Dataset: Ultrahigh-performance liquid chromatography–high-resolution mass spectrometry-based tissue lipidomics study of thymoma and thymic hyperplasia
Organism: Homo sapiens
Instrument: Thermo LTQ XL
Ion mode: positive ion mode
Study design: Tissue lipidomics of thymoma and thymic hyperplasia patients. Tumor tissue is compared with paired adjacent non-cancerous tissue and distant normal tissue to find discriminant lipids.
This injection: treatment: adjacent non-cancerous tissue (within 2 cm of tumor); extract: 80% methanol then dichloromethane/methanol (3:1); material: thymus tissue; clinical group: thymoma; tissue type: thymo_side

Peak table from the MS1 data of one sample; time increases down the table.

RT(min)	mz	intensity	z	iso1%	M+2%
10.50	802.628	6.9e3	1	43	-
10.52	586.538	7.2e3	1	45	-
10.52	720.611	5.8e3	-	-	-
10.52	829.676	3.2e3	-	-	-
10.53	558.507	3.5e3	-	-	-
10.55	720.620	4.7e3	-	-	-
10.55	746.633	4.1e3	1	41	-
10.57	778.571	4.6e3	-	-	-
10.59	662.570	4.3e4	-	-	-
10.59	130.122	3.3e3	-	-	-
10.61	634.538	3.2e4	1	32	6
10.66	754.572	3.2e4	1	41	8
10.66	663.573	1.4e4	-	-	-
10.66	749.611	5.6e3	-	-	-
10.66	113.070	5.4e3	-	-	-
10.68	734.567	3.5e4	1	37	-
10.68	822.633	7.6e3	1	45	-
10.70	502.290	1.7e4	1	19	-
10.70	151.061	4.0e3	-	-	-
10.72	702.540	6.2e3	1	41	-
10.73	584.523	3.8e4	1	29	6
10.73	480.306	9.9e3	1	21	-
10.73	810.597	9.2e3	1	53	-
10.77	772.619	6.5e4	-	-	-
10.77	589.477	3.6e3	-	-	-
10.79	780.587	3.4e3	-	-	-
10.79	688.602	3.2e3	-	-	-
10.81	716.606	3.6e3	-	-	-
10.81	198.695	3.3e3	-	-	-
10.82	794.567	4.6e4	1	37	8
10.82	714.601	3.9e4	-	-	-
10.82	686.569	2.7e4	1	39	-
10.82	524.537	1.1e4	1	35	-
10.82	196.802	7.1e3	-	-	-
10.82	464.371	4.2e3	-	-	-
10.82	848.648	3.8e3	-	-	-
10.86	964.777	5.6e3	1	64	-
10.88	715.603	1.3e4	-	-	-
10.94	800.613	1.2e4	1	47	17
10.95	752.555	9.6e3	-	-	-
10.95	185.164	3.4e3	-	-	-
10.95	198.697	3.3e3	-	-	-
10.97	990.793	3.4e3	1	65	-
10.99	275.277	5.0e3	-	-	-
10.99	186.148	3.5e3	-	-	-
11.01	151.096	8.4e3	-	-	-
11.01	753.558	4.1e3	-	-	-
11.05	595.612	4.0e4	1	27	5
11.07	196.805	5.4e3	-	-	-
11.08	622.611	2.8e4	1	35	8
11.10	798.634	3.3e3	1	69	-
11.12	552.560	4.1e3	-	-	-
11.14	111.091	4.4e4	-	-	-
11.16	168.123	8.9e3	-	-	-
11.18	732.551	1.1e4	1	49	-
11.22	158.117	3.8e3	-	-	-
11.25	632.471	4.2e3	-	-	-
11.27	615.494	3.4e4	1	37	7
11.27	610.518	6.8e3	1	43	-
11.27	728.555	6.3e3	1	41	-
11.29	304.299	4.6e3	-	-	-
11.29	797.453	3.9e3	1	48	-
11.29	666.603	3.2e3	-	-	-
11.31	478.291	1.2e4	-	-	-
11.31	631.467	1.0e4	-	-	-
11.31	738.601	6.0e3	1	54	-
11.31	782.564	4.1e3	-	-	-
11.33	663.474	9.9e3	1	41	-
11.33	575.496	3.2e3	-	-	-
11.34	610.510	4.5e3	-	-	-
11.38	636.578	6.9e3	1	41	-
11.38	610.556	6.4e3	-	-	-
11.38	664.562	5.0e3	1	28	-
11.38	637.541	3.2e3	-	-	-
11.40	664.610	4.4e3	-	-	-
11.42	660.574	3.1e3	1	52	-
11.44	704.556	1.4e4	1	51	-
11.45	641.509	2.0e4	1	45	-
11.45	657.483	1.1e4	1	37	-
11.45	689.490	7.0e3	1	40	-
11.45	688.605	5.4e3	1	47	-
11.45	198.691	4.3e3	-	-	-
11.47	636.529	4.4e3	-	-	-
11.51	194.117	5.0e3	-	-	-
11.51	692.616	3.9e3	1	48	-
11.51	601.508	3.8e3	-	-	-
11.53	754.572	2.0e4	1	41	11
11.53	187.126	5.7e3	-	-	-
11.54	636.585	3.8e3	1	47	-
11.56	780.586	1.3e4	1	46	17
11.62	762.567	8.9e3	-	-	-
11.64	198.688	4.7e3	-	-	-
11.64	785.583	3.2e3	-	-	-
11.65	762.623	1.5e4	-	-	-
11.65	762.531	4.0e3	-	-	-
11.67	174.127	3.1e3	-	-	-
11.69	784.579	7.0e3	-	-	-
11.69	190.652	3.4e3	-	-	-
11.69	760.608	3.3e3	-	-	-
11.71	611.606	2.1e4	1	35	8
11.71	829.597	7.8e3	1	49	-
11.71	864.643	4.5e3	-	-	-
11.71	763.628	4.4e3	-	-	-
11.71	878.565	4.4e3	1	50	-
11.71	975.801	3.5e3	-	-	-
11.72	196.809	6.3e3	-	-	-
11.72	198.685	3.9e3	-	-	-
11.74	763.570	4.6e3	-	-	-
11.74	760.668	3.6e3	-	-	-
11.76	781.616	3.9e3	1	50	-
11.76	763.644	3.7e3	-	-	-
11.79	762.573	8.1e3	1	41	-
11.79	789.667	5.4e3	-	-	-
11.79	759.684	3.6e3	-	-	-
11.79	759.586	3.4e3	-	-	-
11.81	759.615	7.4e3	1	36	-
11.81	788.529	5.6e3	-	-	-
11.81	790.600	3.6e3	-	-	-
11.81	789.688	3.6e3	-	-	-
11.81	788.516	3.6e3	-	-	-
11.83	811.644	6.4e3	-	-	-
11.83	811.606	5.4e3	-	-	-
11.83	198.692	4.9e3	-	-	-
11.83	811.699	4.8e3	-	-	-
11.83	811.631	4.5e3	-	-	-
11.83	788.742	3.5e3	-	-	-
11.83	686.568	3.4e3	-	-	-
11.85	762.634	1.1e4	-	-	-
11.85	759.669	7.6e3	-	-	-
11.85	974.798	4.7e3	-	-	-
11.85	905.585	3.8e3	-	-	-
11.86	762.641	7.8e3	-	-	-
11.86	881.628	6.2e3	-	-	-
11.86	273.493	5.3e3	-	-	-
11.86	197.156	5.0e3	-	-	-
11.86	839.631	4.9e3	-	-	-
11.86	833.647	3.9e3	1	44	-
11.90	788.642	2.8e4	1	40	-
11.90	788.680	8.1e3	1	43	-
11.90	788.540	8.1e3	1	45	-
11.90	788.714	4.9e3	-	-	-
11.90	762.652	3.6e3	-	-	-
11.90	789.541	3.3e3	-	-	-
11.90	429.209	3.3e3	-	-	-
11.92	810.594	1.3e4	1	45	14
11.92	946.767	4.3e3	-	-	-
11.92	794.744	3.5e3	-	-	-
11.93	838.628	9.4e3	-	-	-
11.93	196.807	7.9e3	-	-	-
11.93	637.621	5.7e3	-	-	-
11.93	198.689	5.3e3	-	-	-
11.95	770.567	7.8e3	-	-	-
11.95	811.611	3.4e3	-	-	-
11.97	592.564	1.6e4	1	37	-
11.97	552.568	3.6e3	-	-	-
11.97	788.731	3.2e3	-	-	-
11.99	904.581	7.6e3	-	-	-
11.99	788.568	6.6e3	-	-	-
12.00	196.803	6.7e3	-	-	-
12.00	970.714	4.9e3	1	70	-
12.00	735.607	3.7e3	-	-	-
12.00	794.748	3.2e3	-	-	-
12.02	198.684	4.0e3	-	-	-
12.04	798.632	3.9e3	1	45	-
12.06	734.603	6.4e3	-	-	-
12.06	618.579	3.1e3	1	45	-
12.08	787.657	1.5e4	-	-	-
12.08	789.597	8.1e3	-	-	-
12.13	102.129	4.7e3	-	-	-
12.13	789.651	4.5e3	-	-	-
12.13	689.652	4.0e3	-	-	-
12.13	786.597	3.6e3	-	-	-
12.15	690.600	1.7e4	1	40	12
12.15	730.571	5.7e3	1	43	-
12.19	662.569	1.6e4	1	45	-
12.19	644.595	1.0e4	1	35	-
12.24	141.138	4.4e3	-	-	-
12.26	196.802	5.2e3	-	-	-
12.26	198.693	3.6e3	-	-	-
12.28	594.579	1.6e4	1	41	-
12.28	325.219	5.1e3	-	-	-
12.30	840.643	4.5e3	1	48	-
12.32	626.569	4.1e3	-	-	-
12.32	198.690	3.7e3	-	-	-
12.34	630.615	8.3e3	1	55	-
12.36	157.133	5.4e3	-	-	-
12.41	116.143	4.2e4	-	-	-
12.41	324.216	3.7e4	-	-	-
12.45	113.107	5.8e4	1	6	-
12.45	117.138	3.3e4	-	-	-
12.45	114.091	1.1e4	-	-	-
12.45	156.149	3.5e3	-	-	-
12.49	166.086	3.3e3	-	-	-
12.55	184.180	6.5e3	-	-	-
12.57	100.075	5.3e3	-	-	-
12.62	598.574	7.1e3	-	-	-
12.62	720.550	5.5e3	-	-	-
12.64	196.809	5.4e3	-	-	-
12.64	643.632	5.1e3	-	-	-
12.64	746.528	3.7e3	-	-	-
